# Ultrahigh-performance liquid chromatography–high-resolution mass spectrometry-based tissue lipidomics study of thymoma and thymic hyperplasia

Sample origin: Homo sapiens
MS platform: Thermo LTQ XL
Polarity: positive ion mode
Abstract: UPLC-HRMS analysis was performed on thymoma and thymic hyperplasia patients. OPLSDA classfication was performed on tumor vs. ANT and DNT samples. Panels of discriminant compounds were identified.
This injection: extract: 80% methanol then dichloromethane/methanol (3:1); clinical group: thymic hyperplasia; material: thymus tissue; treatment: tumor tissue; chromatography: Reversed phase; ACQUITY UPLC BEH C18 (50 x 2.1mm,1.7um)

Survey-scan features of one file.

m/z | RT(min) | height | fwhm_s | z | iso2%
118.085 | 0.12 | 8.2e4 | 13 | - | -
102.127 | 0.20 | 2.8e5 | 4 | - | -
113.107 | 0.22 | 9.6e4 | 10 | - | -
102.127 | 0.26 | 3.0e5 | 5 | - | -
115.122 | 0.26 | 7.9e4 | 11 | - | -
177.033 | 0.28 | 1.2e5 | 11 | - | -
102.127 | 0.32 | 3.0e5 | 6 | - | -
174.160 | 0.32 | 8.1e4 | 16 | - | -
102.127 | 0.40 | 3.3e5 | 7 | - | -
102.127 | 0.44 | 3.1e5 | 6 | - | -
150.112 | 0.52 | 3.3e5 | 4 | - | -
104.106 | 0.53 | 1.7e7 | 5 | 1 | -
102.127 | 0.53 | 6.0e6 | 6 | 1 | -
130.159 | 0.53 | 2.8e6 | 4 | 1 | -
317.241 | 0.53 | 9.1e5 | 4 | 1 | -
204.123 | 0.53 | 5.2e5 | 5 | 1 | -
162.112 | 0.53 | 5.1e5 | 6 | 1 | -
118.086 | 0.53 | 3.4e5 | 8 | 1 | -
132.076 | 0.53 | 2.6e5 | 6 | - | -
344.227 | 0.53 | 2.3e5 | 5 | 1 | -
137.045 | 0.53 | 2.0e5 | 6 | - | -
388.253 | 0.53 | 1.7e5 | 6 | 1 | -
162.148 | 0.53 | 1.2e5 | 6 | - | -
136.061 | 0.53 | 1.2e5 | 5 | - | -
113.107 | 0.53 | 1.0e5 | 16 | - | -
114.065 | 0.53 | 9.7e4 | 6 | - | -
432.278 | 0.53 | 8.4e4 | 6 | 1 | -
102.127 | 0.55 | 5.3e6 | 4 | 1 | -
340.157 | 0.55 | 3.5e6 | 5 | 1 | 29
130.159 | 0.55 | 3.1e6 | 4 | 1 | -
158.964 | 0.55 | 9.2e5 | 4 | - | -
132.101 | 0.55 | 4.2e5 | 5 | - | -
174.938 | 0.55 | 3.8e5 | 5 | - | -
262.238 | 0.55 | 3.3e5 | 5 | 1 | -
305.157 | 0.55 | 2.9e5 | 5 | 1 | -
100.075 | 0.55 | 2.8e5 | 3 | 1 | -
261.131 | 0.55 | 2.5e5 | 5 | 1 | -
300.201 | 0.55 | 1.9e5 | 5 | 1 | -
116.070 | 0.55 | 1.8e5 | 6 | - | -
275.212 | 0.55 | 1.6e5 | 5 | 1 | -
199.990 | 0.55 | 1.5e5 | 4 | - | -
217.104 | 0.55 | 1.4e5 | 4 | - | -
439.153 | 0.55 | 1.1e5 | 5 | 1 | -
345.271 | 0.55 | 8.1e4 | 5 | - | -
256.175 | 0.55 | 8.0e4 | 5 | - | -
349.182 | 0.55 | 7.2e4 | 5 | - | -
218.211 | 0.56 | 8.4e5 | 5 | 1 | -
112.086 | 0.56 | 2.1e5 | 5 | - | -
166.086 | 0.56 | 1.4e5 | 5 | - | -
273.167 | 0.56 | 1.3e5 | 4 | - | -
215.125 | 0.56 | 7.2e4 | 4 | - | -
104.106 | 0.58 | 6.5e6 | 4 | - | -
246.243 | 0.58 | 6.5e5 | 5 | 1 | -
290.269 | 0.58 | 2.6e5 | 5 | 1 | -
516.330 | 0.58 | 1.9e5 | 4 | 1 | 3
409.161 | 0.58 | 1.4e5 | 5 | - | -
425.136 | 0.59 | 9.5e5 | 4 | 1 | -
544.362 | 0.59 | 3.2e5 | 4 | 1 | -
387.179 | 0.59 | 2.4e5 | 5 | 1 | -
453.167 | 0.61 | 2.7e6 | 5 | 1 | 2
404.207 | 0.61 | 2.0e6 | 5 | 1 | 1
437.192 | 0.61 | 3.7e5 | 5 | 1 | -
839.338 | 0.61 | 2.6e5 | 4 | 1 | -
488.299 | 0.61 | 2.2e5 | 8 | - | -
221.107 | 0.61 | 1.9e5 | 5 | 1 | -
228.196 | 0.61 | 1.9e5 | 5 | 1 | -
518.309 | 0.61 | 1.3e5 | 7 | 1 | -
867.372 | 0.62 | 1.1e6 | 4 | 1 | 8
432.238 | 0.64 | 1.4e7 | 7 | 1 | 3
362.326 | 0.64 | 3.3e5 | 5 | 1 | -
195.091 | 0.64 | 2.8e5 | 4 | 1 | -
340.269 | 0.64 | 2.1e5 | 5 | 1 | -
384.294 | 0.64 | 9.3e4 | 5 | 1 | -
274.274 | 0.65 | 3.1e7 | 6 | 1 | 1
318.300 | 0.65 | 2.1e6 | 6 | 1 | 1
415.211 | 0.65 | 2.0e6 | 6 | 1 | 1
688.479 | 0.65 | 1.9e6 | 5 | 1 | 4
296.243 | 0.65 | 2.3e5 | 4 | 1 | -
846.439 | 0.65 | 1.7e5 | 5 | 1 | 14
460.269 | 0.67 | 9.4e6 | 9 | 1 | 2
644.449 | 0.67 | 1.3e5 | 4 | 1 | -
296.117 | 0.67 | 8.0e4 | 5 | 1 | -
230.248 | 0.68 | 4.8e5 | 6 | 1 | -
274.266 | 0.68 | 2.7e5 | 7 | 1 | -
274.262 | 0.68 | 9.2e4 | 7 | 1 | -
274.287 | 0.68 | 9.1e4 | 7 | - | -
432.223 | 0.68 | 7.6e4 | 8 | 1 | -
104.106 | 0.70 | 8.4e5 | 5 | - | -
304.299 | 0.70 | 2.6e5 | 5 | 1 | -
274.282 | 0.70 | 1.4e5 | 7 | 1 | -
544.403 | 0.70 | 1.0e5 | 5 | 1 | -
412.326 | 0.71 | 1.1e6 | 6 | 1 | 1
456.352 | 0.71 | 7.0e5 | 5 | 1 | 1
102.127 | 0.71 | 3.9e5 | 8 | - | -
500.378 | 0.71 | 3.3e5 | 5 | 1 | -
368.300 | 0.73 | 1.3e6 | 5 | 1 | -
324.274 | 0.73 | 1.3e6 | 6 | 1 | -
326.141 | 0.73 | 4.8e5 | 5 | 1 | 26
272.259 | 0.73 | 4.5e5 | 5 | 1 | -
413.175 | 0.73 | 2.0e5 | 5 | 1 | -
307.247 | 0.73 | 1.7e5 | 5 | 1 | -
439.190 | 0.73 | 1.3e5 | 5 | 1 | -
280.248 | 0.74 | 9.5e5 | 6 | 1 | -
346.331 | 0.74 | 4.7e5 | 5 | 1 | -
232.112 | 0.74 | 4.3e5 | 6 | 1 | -
263.222 | 0.74 | 2.6e5 | 5 | 1 | -
314.128 | 0.74 | 1.9e5 | 6 | 1 | -
220.112 | 0.74 | 1.5e5 | 4 | 1 | -
206.096 | 0.76 | 2.4e6 | 4 | 1 | -
616.176 | 0.76 | 2.1e6 | 6 | 1 | 3
302.305 | 0.76 | 1.4e6 | 6 | 1 | 1
500.276 | 0.77 | 1.7e5 | 5 | 1 | -
265.170 | 0.79 | 5.0e5 | 5 | 1 | -
572.435 | 0.79 | 3.5e5 | 5 | 1 | 2
296.258 | 0.79 | 2.9e5 | 6 | 1 | -
476.276 | 0.79 | 2.6e5 | 5 | - | -
341.316 | 0.79 | 2.4e5 | 5 | 1 | -
616.461 | 0.79 | 1.1e5 | 5 | 1 | -
366.284 | 0.79 | 9.4e4 | 5 | 1 | -
484.384 | 0.80 | 1.1e6 | 5 | 1 | 1
368.425 | 0.80 | 8.6e5 | 5 | 1 | -
528.409 | 0.80 | 6.3e5 | 6 | 1 | -
279.159 | 0.80 | 4.1e5 | 5 | 1 | -
389.111 | 0.80 | 2.7e5 | 5 | 1 | 5
406.137 | 0.80 | 1.2e5 | 5 | - | -
343.331 | 0.80 | 1.0e5 | 6 | 1 | -
526.292 | 0.82 | 1.9e6 | 6 | 1 | 2
440.358 | 0.82 | 1.3e6 | 5 | 1 | 1
424.362 | 0.82 | 1.3e5 | 4 | 1 | -
544.339 | 0.83 | 2.3e6 | 6 | 1 | 2
396.332 | 0.83 | 1.3e6 | 5 | 1 | 1
380.336 | 0.83 | 1.8e5 | 5 | 1 | -
312.126 | 0.83 | 1.2e5 | 5 | - | -
494.323 | 0.83 | 1.1e5 | 5 | 1 | -
461.286 | 0.83 | 8.8e4 | 5 | 1 | -
335.279 | 0.83 | 8.0e4 | 5 | - | -
401.286 | 0.83 | 7.5e4 | 5 | 1 | -
502.292 | 0.85 | 1.2e7 | 6 | 1 | 4
352.305 | 0.85 | 1.2e6 | 5 | 1 | -
1003.577 | 0.85 | 3.4e5 | 5 | 1 | 20
336.310 | 0.85 | 1.7e5 | 5 | 1 | -
291.253 | 0.85 | 1.5e5 | 5 | 1 | -
298.274 | 0.85 | 9.6e4 | 5 | 1 | -
452.276 | 0.85 | 7.8e4 | 5 | 1 | -
520.339 | 0.86 | 8.9e6 | 5 | 1 | 4
308.279 | 0.86 | 1.1e6 | 5 | 1 | -
979.578 | 0.86 | 9.1e5 | 5 | 1 | 7
298.346 | 0.86 | 3.4e5 | 5 | 1 | -
374.362 | 0.86 | 1.3e5 | 5 | 1 | -
1021.622 | 0.86 | 1.1e5 | 5 | 1 | 19
478.292 | 0.88 | 1.4e7 | 6 | 1 | 4
330.336 | 0.88 | 1.1e6 | 5 | 1 | -
528.307 | 0.88 | 1.1e6 | 6 | 1 | 2
264.253 | 0.88 | 1.5e5 | 5 | 1 | -
997.621 | 0.88 | 1.1e5 | 5 | 1 | -
955.578 | 0.89 | 5.4e5 | 5 | 1 | 10
546.354 | 0.89 | 3.4e5 | 5 | 1 | -
356.352 | 0.91 | 3.2e5 | 5 | 1 | -
463.130 | 0.91 | 1.3e5 | 5 | 1 | 13
504.307 | 0.92 | 1.3e6 | 5 | 1 | 2
480.156 | 0.92 | 2.8e5 | 5 | 1 | 8
524.296 | 0.92 | 1.1e5 | 6 | 1 | -
600.466 | 0.92 | 9.3e4 | 4 | 1 | -
508.186 | 0.92 | 8.6e4 | 5 | 1 | -
556.440 | 0.94 | 1.2e5 | 6 | 1 | -
572.369 | 0.94 | 7.3e4 | 6 | 1 | -
299.130 | 0.94 | 7.1e4 | 4 | 1 | 19
352.320 | 0.96 | 1.2e5 | 5 | 1 | -
496.339 | 0.97 | 4.1e6 | 7 | 1 | 3
522.354 | 0.97 | 3.8e6 | 7 | 1 | 3
530.323 | 0.97 | 2.1e6 | 6 | 1 | 3
512.414 | 0.97 | 1.9e5 | 5 | 1 | -
764.525 | 0.97 | 9.8e4 | 7 | 1 | 8
300.289 | 0.97 | 7.4e4 | 7 | - | -
454.292 | 0.99 | 5.9e5 | 7 | 1 | -
326.305 | 0.99 | 1.6e5 | 6 | 1 | -
720.500 | 0.99 | 1.4e5 | 6 | 1 | 6
468.389 | 1.00 | 2.1e5 | 6 | 1 | -
676.474 | 1.00 | 1.7e5 | 6 | 1 | -
632.448 | 1.00 | 1.2e5 | 7 | 1 | 6
548.369 | 1.00 | 7.4e4 | 6 | 1 | -
480.308 | 1.02 | 5.8e6 | 7 | 1 | 3
463.377 | 1.02 | 1.8e5 | 5 | 1 | -
508.434 | 1.02 | 1.6e5 | 5 | 1 | 3
121.122 | 1.02 | 1.1e5 | 46 | - | -
959.607 | 1.02 | 9.4e4 | 6 | 1 | 11
326.378 | 1.03 | 1.5e6 | 5 | 1 | 2
402.393 | 1.03 | 9.1e4 | 5 | 1 | -
660.479 | 1.03 | 8.8e4 | 6 | 1 | -
506.323 | 1.05 | 2.9e5 | 7 | 1 | 2
424.362 | 1.05 | 2.1e5 | 6 | 1 | -
358.367 | 1.07 | 1.2e6 | 6 | 1 | 1
430.273 | 1.07 | 1.6e5 | 5 | 1 | 2
280.263 | 1.08 | 4.8e5 | 8 | 1 | 1
559.518 | 1.08 | 1.6e5 | 6 | 1 | 3
650.437 | 1.08 | 1.4e5 | 6 | 1 | 4
554.175 | 1.10 | 3.2e5 | 5 | 1 | 15
380.336 | 1.10 | 1.9e5 | 5 | 1 | -
582.205 | 1.10 | 1.1e5 | 5 | 1 | 11
372.231 | 1.15 | 2.0e5 | 6 | 1 | -
477.346 | 1.15 | 1.5e5 | 5 | 1 | -
460.268 | 1.17 | 3.8e5 | 13 | 1 | 2
102.127 | 1.17 | 2.7e5 | 17 | 1 | -
336.310 | 1.18 | 1.1e5 | 5 | 1 | -
502.387 | 1.22 | 1.5e5 | 4 | 1 | -
516.367 | 1.22 | 9.9e4 | 4 | 1 | -
474.357 | 1.23 | 1.4e5 | 5 | 1 | 2
256.263 | 1.23 | 1.1e5 | 6 | 1 | -
431.383 | 1.23 | 9.1e4 | 4 | - | -
537.534 | 1.25 | 1.7e5 | 4 | 1 | 2
228.195 | 1.25 | 9.0e4 | 12 | 1 | -
524.370 | 1.27 | 6.6e5 | 7 | 1 | 2
282.279 | 1.28 | 1.9e6 | 8 | 1 | 1
563.550 | 1.28 | 1.8e6 | 7 | 1 | 6
299.305 | 1.28 | 2.8e5 | 8 | 1 | -
327.336 | 1.28 | 8.3e4 | 6 | 1 | -
508.338 | 1.32 | 1.6e5 | 10 | 1 | -
304.260 | 1.32 | 9.9e4 | 7 | 1 | -
482.323 | 1.33 | 3.9e5 | 7 | 1 | 2
244.190 | 1.35 | 1.0e5 | 7 | 1 | -
431.383 | 1.37 | 9.9e4 | 6 | 1 | -
132.101 | 1.42 | 7.9e4 | 9 | - | -
460.268 | 1.44 | 8.9e4 | 12 | 1 | -
628.193 | 1.49 | 1.8e5 | 7 | 1 | 21
656.224 | 1.49 | 8.8e4 | 6 | 1 | 18
678.468 | 1.49 | 7.7e4 | 9 | 1 | 5
174.160 | 1.51 | 7.0e4 | 41 | - | -
177.033 | 1.55 | 1.1e5 | 41 | - | -
118.086 | 1.55 | 7.8e4 | 17 | - | -
113.107 | 1.68 | 7.7e4 | 17 | - | -
102.127 | 1.72 | 2.6e5 | 14 | - | -
177.033 | 1.75 | 1.1e5 | 10 | - | -
118.086 | 1.79 | 7.5e4 | 19 | - | -
567.580 | 1.81 | 7.7e4 | 6 | 1 | 3
132.101 | 1.81 | 7.4e4 | 15 | - | -
284.294 | 1.83 | 1.5e5 | 7 | 1 | -
310.310 | 1.85 | 2.6e5 | 8 | 1 | 1
593.597 | 1.85 | 1.6e5 | 6 | 1 | 3
619.612 | 1.87 | 1.6e5 | 7 | 1 | 3
391.283 | 1.91 | 1.2e5 | 16 | 1 | 1
456.440 | 1.92 | 2.2e5 | 8 | 1 | 2
436.341 | 1.92 | 1.3e5 | 9 | 1 | 1
102.127 | 1.94 | 2.3e5 | 14 | - | -
770.667 | 2.08 | 1.9e5 | 9 | 1 | 5
113.107 | 2.13 | 8.1e4 | 15 | - | -
177.033 | 2.15 | 1.2e5 | 5 | - | -
118.086 | 2.15 | 7.4e4 | 5 | - | -
115.122 | 2.15 | 7.0e4 | 17 | - | -
132.101 | 2.15 | 7.0e4 | 5 | - | -
174.160 | 2.17 | 7.5e4 | 15 | - | -
102.127 | 2.21 | 2.6e5 | 6 | - | -
102.127 | 2.27 | 2.8e5 | 6 | - | -
177.033 | 2.29 | 1.2e5 | 12 | - | -
118.085 | 2.35 | 7.9e4 | 15 | - | -
538.143 | 2.37 | 1.1e5 | 9 | 1 | 15
177.033 | 2.45 | 1.2e5 | 7 | - | -
102.127 | 2.54 | 2.8e5 | 8 | - | -
177.033 | 2.54 | 1.2e5 | 5 | 1 | -
174.160 | 2.56 | 8.1e4 | 26 | - | -
115.122 | 2.56 | 7.0e4 | 14 | - | -
102.127 | 2.60 | 2.7e5 | 5 | - | -
113.107 | 2.60 | 9.2e4 | 19 | - | -
118.085 | 2.60 | 8.1e4 | 13 | - | -
177.033 | 2.64 | 1.2e5 | 6 | - | -
177.033 | 2.74 | 1.2e5 | 18 | - | -
102.127 | 2.78 | 2.8e5 | 5 | - | -
113.107 | 2.80 | 8.9e4 | 13 | - | -
102.127 | 2.84 | 2.7e5 | 8 | - | -
381.278 | 2.86 | 9.5e4 | 7 | - | -
118.086 | 2.86 | 7.8e4 | 14 | - | -
774.563 | 2.86 | 7.2e4 | 9 | 1 | 7
102.127 | 2.92 | 2.5e5 | 6 | - | -
675.675 | 2.98 | 2.7e5 | 8 | 1 | 6
338.341 | 2.98 | 2.5e5 | 8 | 1 | 1
484.471 | 3.00 | 2.1e5 | 19 | 1 | 2
383.399 | 3.02 | 8.1e4 | 13 | 1 | 1
174.160 | 3.06 | 7.5e4 | 6 | - | -
102.127 | 3.11 | 2.8e5 | 15 | - | -
177.033 | 3.15 | 1.2e5 | 19 | - | -
118.086 | 3.17 | 7.8e4 | 8 | - | -
174.160 | 3.17 | 7.7e4 | 8 | - | -
115.122 | 3.17 | 7.2e4 | 6 | - | -
102.127 | 3.19 | 2.8e5 | 7 | - | -
113.107 | 3.29 | 8.7e4 | 9 | - | -
174.160 | 3.31 | 7.4e4 | 6 | - | -
132.101 | 3.31 | 7.2e4 | 18 | - | -
115.122 | 3.37 | 7.3e4 | 14 | - | -
177.033 | 3.39 | 1.2e5 | 11 | - | -
102.127 | 3.47 | 2.8e5 | 6 | - | -
174.160 | 3.47 | 7.5e4 | 16 | - | -
102.127 | 3.55 | 2.7e5 | 6 | - | -
113.107 | 3.57 | 9.3e4 | 13 | - | -
174.160 | 3.64 | 8.1e4 | 6 | - | -
118.086 | 3.66 | 8.3e4 | 31 | - | -
612.162 | 3.76 | 1.2e5 | 13 | 1 | 21
113.107 | 3.78 | 9.4e4 | 24 | - | -
118.086 | 3.78 | 8.1e4 | 11 | - | -
102.127 | 3.82 | 3.0e5 | 21 | - | -
177.033 | 3.84 | 1.2e5 | 12 | - | -
174.160 | 3.86 | 8.1e4 | 12 | - | -
174.160 | 3.96 | 8.1e4 | 12 | - | -
102.127 | 4.00 | 2.9e5 | 9 | - | -
698.498 | 4.06 | 1.6e5 | 8 | 1 | 5
102.127 | 4.08 | 2.9e5 | 9 | - | -
448.389 | 4.19 | 9.9e4 | 9 | 1 | 2
118.086 | 4.19 | 7.6e4 | 10 | - | -
429.372 | 4.21 | 5.6e5 | 8 | 1 | 2
102.127 | 4.21 | 3.0e5 | 5 | - | -
177.033 | 4.21 | 1.2e5 | 27 | - | -
492.439 | 4.21 | 1.1e5 | 10 | 1 | 2
102.127 | 4.25 | 2.8e5 | 6 | - | -
476.408 | 4.31 | 6.3e5 | 8 | 1 | 3
431.351 | 4.31 | 3.6e5 | 9 | 1 | 1
102.127 | 4.34 | 2.9e5 | 8 | - | -
174.160 | 4.34 | 7.6e4 | 8 | - | -
177.033 | 4.36 | 1.2e5 | 31 | - | -
113.107 | 4.36 | 8.5e4 | 8 | - | -
118.085 | 4.36 | 8.0e4 | 18 | - | -
512.502 | 4.46 | 2.4e6 | 9 | 1 | 6
174.160 | 4.51 | 7.6e4 | 6 | - | -
121.122 | 4.53 | 7.7e4 | 18 | - | -
102.127 | 4.59 | 3.1e5 | 17 | - | -
538.518 | 4.59 | 1.6e5 | 9 | 1 | 3
462.145 | 4.61 | 2.1e5 | 11 | 1 | 15
429.404 | 4.63 | 8.2e4 | 174 | 1 | -
436.341 | 4.65 | 1.0e5 | 190 | - | -
132.101 | 4.65 | 7.4e4 | 11 | - | -
802.594 | 4.65 | 7.2e4 | 7 | 1 | 9
102.127 | 4.66 | 2.9e5 | 5 | - | -
102.127 | 4.70 | 3.1e5 | 5 | - | -
118.086 | 4.76 | 8.4e4 | 12 | - | -
121.122 | 4.78 | 7.8e4 | 14 | - | -
102.127 | 4.80 | 3.2e5 | 12 | - | -
113.107 | 4.80 | 8.1e4 | 9 | - | -
145.169 | 4.80 | 7.1e4 | 12 | - | -
174.160 | 4.82 | 8.4e4 | 15 | - | -
132.101 | 4.82 | 7.0e4 | 14 | - | -
544.455 | 4.84 | 1.3e5 | 8 | 1 | 2
102.127 | 4.97 | 3.1e5 | 9 | 1 | -
121.122 | 4.97 | 7.9e4 | 6 | - | -
118.086 | 4.99 | 8.4e4 | 8 | - | -
675.542 | 5.01 | 1.5e5 | 9 | 1 | 5
145.169 | 5.05 | 7.2e4 | 12 | - | -
102.127 | 5.09 | 3.2e5 | 7 | - | -
177.033 | 5.09 | 1.1e5 | 16 | - | -
113.107 | 5.09 | 8.2e4 | 14 | - | -
174.160 | 5.11 | 8.2e4 | 16 | - | -
132.101 | 5.13 | 7.2e4 | 12 | - | -
121.122 | 5.15 | 7.8e4 | 8 | - | -
701.558 | 5.17 | 2.8e5 | 9 | 1 | 5
102.127 | 5.19 | 3.2e5 | 3 | - | -
102.127 | 5.21 | 3.1e5 | 7 | - | -
174.160 | 5.21 | 8.0e4 | 6 | - | -
145.169 | 5.23 | 7.0e4 | 7 | - | -
102.127 | 5.27 | 3.4e5 | 8 | - | -
121.122 | 5.32 | 8.1e4 | 7 | - | -
177.033 | 5.36 | 1.1e5 | 8 | - | -
726.529 | 5.38 | 8.4e4 | 7 | 1 | 6
102.127 | 5.48 | 3.4e5 | 6 | - | -
536.502 | 5.48 | 2.6e5 | 9 | 1 | 3
174.160 | 5.48 | 8.3e4 | 23 | - | -
730.537 | 5.50 | 2.9e5 | 9 | 1 | 4
177.033 | 5.51 | 1.3e5 | 11 | - | -
118.086 | 5.51 | 9.2e4 | 4 | - | -
145.169 | 5.51 | 7.8e4 | 16 | - | -
113.107 | 5.53 | 8.3e4 | 13 | - | -
311.013 | 5.55 | 1.4e5 | 24 | 1 | -
177.033 | 5.57 | 1.4e5 | 20 | - | -
250.955 | 5.57 | 8.8e4 | 228 | - | -
121.122 | 5.59 | 8.9e4 | 19 | - | -
806.569 | 5.60 | 7.7e5 | 11 | 1 | 9
102.127 | 5.60 | 3.5e5 | 12 | - | -
757.556 | 5.62 | 1.6e5 | 14 | 1 | 2
756.553 | 5.67 | 4.0e5 | 15 | - | -
102.127 | 5.67 | 3.5e5 | 5 | - | -
780.553 | 5.69 | 1.5e5 | 8 | 1 | 5
369.351 | 5.71 | 7.1e4 | 9 | 1 | -
689.558 | 5.75 | 3.3e5 | 8 | 1 | 5
121.122 | 5.75 | 8.8e4 | 8 | - | -
113.107 | 5.75 | 8.1e4 | 8 | - | -
876.558 | 5.75 | 7.6e4 | 8 | 1 | 10
174.160 | 5.79 | 8.3e4 | 16 | - | -
102.127 | 5.82 | 3.2e5 | 7 | - | -
118.086 | 5.84 | 8.8e4 | 18 | - | -
145.169 | 5.84 | 7.1e4 | 8 | - | -
102.127 | 5.86 | 3.0e5 | 4 | - | -
782.569 | 5.88 | 8.7e5 | 11 | 1 | 9
113.107 | 5.88 | 7.5e4 | 7 | - | -
540.533 | 5.97 | 1.7e6 | 11 | 1 | 6
174.160 | 5.97 | 8.3e4 | 6 | 1 | -
113.107 | 5.99 | 7.7e4 | 10 | - | -
145.169 | 5.99 | 7.6e4 | 10 | - | -
102.127 | 6.01 | 3.1e5 | 4 | - | -
102.127 | 6.05 | 3.3e5 | 6 | - | -
102.127 | 6.10 | 3.1e5 | 6 | - | -
536.164 | 6.14 | 1.8e6 | 13 | 1 | 37
102.127 | 6.14 | 3.1e5 | 4 | - | -
113.107 | 6.17 | 7.9e4 | 8 | - | -
102.127 | 6.19 | 3.1e5 | 3 | - | -
121.122 | 6.25 | 8.4e4 | 4 | - | -
